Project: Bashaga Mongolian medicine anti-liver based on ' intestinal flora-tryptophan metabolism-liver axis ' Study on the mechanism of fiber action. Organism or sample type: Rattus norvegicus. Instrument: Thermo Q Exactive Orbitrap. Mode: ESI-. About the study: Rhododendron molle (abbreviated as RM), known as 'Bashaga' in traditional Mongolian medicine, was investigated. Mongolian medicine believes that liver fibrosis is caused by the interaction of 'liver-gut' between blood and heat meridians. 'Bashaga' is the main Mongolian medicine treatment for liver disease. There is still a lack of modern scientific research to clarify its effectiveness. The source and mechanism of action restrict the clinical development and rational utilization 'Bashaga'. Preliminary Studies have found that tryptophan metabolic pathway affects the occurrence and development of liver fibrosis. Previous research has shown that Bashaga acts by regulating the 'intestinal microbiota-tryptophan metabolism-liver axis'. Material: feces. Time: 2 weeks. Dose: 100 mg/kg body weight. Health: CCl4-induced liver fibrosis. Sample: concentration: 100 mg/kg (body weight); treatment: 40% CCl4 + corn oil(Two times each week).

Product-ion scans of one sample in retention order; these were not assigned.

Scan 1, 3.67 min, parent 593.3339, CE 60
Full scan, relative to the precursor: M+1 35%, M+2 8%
59.012 100
120.080 45
124.075 31
94.065 27
79.956 24
134.096 21
96.080 19
122.096 16
80.964 15
95.036 8
106.065 7
219.150 6
245.167 6
291.168 5
105.057 5
356.016 4
460.407 4
227.215 4
180.180 4

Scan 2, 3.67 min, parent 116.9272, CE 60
99.924 100
116.927 16
100.924 9

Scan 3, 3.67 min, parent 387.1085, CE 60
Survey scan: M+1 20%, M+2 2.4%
109.028 100
237.056 44
147.044 41
159.044 35
108.020 31
253.050 29
145.028 16
131.049 15
80.964 15
269.082 15
254.058 14
225.055 14
79.956 14
267.066 12
119.049 12
211.039 12
197.058 9
65.002 7
212.047 7
209.060 7
91.018 7
161.060 6

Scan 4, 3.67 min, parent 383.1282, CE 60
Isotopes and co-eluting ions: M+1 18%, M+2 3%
80.964 100
79.956 42
109.052 16
124.076 13
94.028 6

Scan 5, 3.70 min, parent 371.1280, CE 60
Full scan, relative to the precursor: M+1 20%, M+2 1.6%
79.956 100
80.964 19
59.012 10

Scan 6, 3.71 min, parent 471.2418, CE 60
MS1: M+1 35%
80.964 100
79.956 15
61.987 8
96.959 4

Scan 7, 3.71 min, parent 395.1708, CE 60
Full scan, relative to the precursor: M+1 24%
79.956 100
80.964 47
96.959 42
61.987 14
263.830 11
141.910 10
71.012 9

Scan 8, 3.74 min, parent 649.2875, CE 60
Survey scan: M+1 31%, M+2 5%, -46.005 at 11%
79.956 100
80.964 47
61.987 33
120.081 32
398.855 26
548.980 24
195.965 24
80.085 23
356.801 22
110.059 22
83.944 22
287.196 21

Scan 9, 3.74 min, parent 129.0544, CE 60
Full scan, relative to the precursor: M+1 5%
92.342 100
71.804 35
90.966 27
81.299 26
105.196 25
60.647 25
77.198 23

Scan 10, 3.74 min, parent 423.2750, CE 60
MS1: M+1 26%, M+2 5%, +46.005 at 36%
80.964 100
61.987 85
79.956 35
96.959 24
59.012 9
71.049 7
69.033 5
423.279 5
113.153 4
138.961 4

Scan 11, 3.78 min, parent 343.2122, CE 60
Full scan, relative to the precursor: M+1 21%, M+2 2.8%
79.956 100
80.964 99
57.033 25
61.987 16
265.037 13
116.854 13
88.108 12

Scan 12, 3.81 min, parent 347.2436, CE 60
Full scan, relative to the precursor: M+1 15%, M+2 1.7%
108.020 100
152.010 38
79.956 29
96.959 19
80.964 17
95.951 5
109.023 4
61.987 4
80.025 4
59.012 3
121.027 3

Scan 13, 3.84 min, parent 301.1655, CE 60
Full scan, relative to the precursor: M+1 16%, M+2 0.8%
79.956 100
95.049 89
97.064 74
80.964 48
73.028 21
96.959 16
71.049 13
55.035 8

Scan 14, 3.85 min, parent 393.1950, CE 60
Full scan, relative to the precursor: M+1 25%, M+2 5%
80.964 100
61.987 40
79.956 17
96.959 6
123.044 3

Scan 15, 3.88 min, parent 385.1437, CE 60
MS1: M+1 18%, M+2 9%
80.964 100
79.956 21
134.096 16
96.959 8
224.047 6

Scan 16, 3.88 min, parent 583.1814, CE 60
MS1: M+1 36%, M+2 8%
61.987 100
96.959 87
79.956 73
135.044 60
80.964 51
227.071 49
59.012 24
149.060 22
107.049 17
185.061 16
95.951 16
201.091 15
213.056 14
199.075 13
109.029 12
68.052 10

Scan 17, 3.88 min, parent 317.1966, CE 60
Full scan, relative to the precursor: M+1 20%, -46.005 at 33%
80.964 100
79.956 76
96.959 36
108.020 17
59.013 9
86.946 9
67.055 8
86.083 8

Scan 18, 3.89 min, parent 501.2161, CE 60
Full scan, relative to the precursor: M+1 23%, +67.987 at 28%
61.987 100
79.956 60
96.959 59
80.964 23
72.991 3

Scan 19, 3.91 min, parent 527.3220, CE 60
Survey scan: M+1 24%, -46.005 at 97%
80.964 100
79.956 94
96.959 91
61.987 52
95.951 11
395.981 7
122.025 7
74.938 6
65.938 6

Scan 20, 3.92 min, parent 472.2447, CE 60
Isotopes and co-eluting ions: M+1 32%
80.964 100
79.956 72
61.987 64
96.959 54
59.012 12
440.681 10
124.075 9
69.901 9
52.035 8

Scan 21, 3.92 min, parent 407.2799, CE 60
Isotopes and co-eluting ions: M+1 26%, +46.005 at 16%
80.964 100
61.987 96
79.956 77
407.279 52
96.958 40
123.007 30
343.264 28
135.080 27
81.033 27
175.075 13
232.146 13
69.033 10
59.012 10
148.051 8
95.013 8
176.804 7
145.066 7
63.985 6

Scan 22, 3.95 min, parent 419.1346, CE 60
121.028 100
96.959 94
79.956 88
162.032 75
108.020 69
149.023 62
80.964 59
59.012 47
109.028 45
61.987 43
150.031 22
123.008 18
135.043 18
93.033 16
95.012 16
123.044 15
133.028 13
151.992 12
123.997 12
161.023 11
153.111 10
396.855 10

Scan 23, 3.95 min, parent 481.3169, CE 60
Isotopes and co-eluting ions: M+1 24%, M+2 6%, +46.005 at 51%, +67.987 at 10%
61.987 100
79.956 40
57.033 24
80.964 21
96.958 10
71.048 5
203.253 5
204.129 5
78.958 4

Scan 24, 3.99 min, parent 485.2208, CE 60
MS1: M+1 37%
79.956 100
61.987 22
80.964 20
96.958 12
78.957 3

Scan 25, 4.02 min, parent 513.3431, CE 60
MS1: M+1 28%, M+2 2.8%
79.956 100
61.987 54
96.959 44
80.964 38
370.922 6
95.103 5

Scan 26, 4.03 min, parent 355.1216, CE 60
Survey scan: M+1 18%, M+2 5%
79.956 100
80.963 5

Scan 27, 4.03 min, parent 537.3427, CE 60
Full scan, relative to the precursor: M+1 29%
61.987 100
96.958 37
79.956 32
80.964 29
521.047 19
514.214 16
163.075 16
222.033 15

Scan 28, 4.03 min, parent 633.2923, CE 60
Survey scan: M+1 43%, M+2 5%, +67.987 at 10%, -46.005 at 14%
61.987 100
79.956 10
80.964 9
390.100 7
105.033 6
296.022 6
130.065 6
334.746 5
135.153 4

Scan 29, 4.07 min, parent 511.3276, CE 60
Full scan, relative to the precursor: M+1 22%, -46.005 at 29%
79.956 100
61.987 63
80.964 40
96.958 17
280.130 9
398.285 9
50.070 6

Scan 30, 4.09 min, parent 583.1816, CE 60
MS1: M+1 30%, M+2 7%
96.959 100
61.987 79
79.956 55
59.012 39
135.044 33
80.964 29
251.071 14
268.073 12
108.020 10
121.028 10
95.950 10
363.652 8
250.063 7
408.331 7
231.950 7
260.840 6
184.209 6
109.010 6
189.202 6
166.830 5
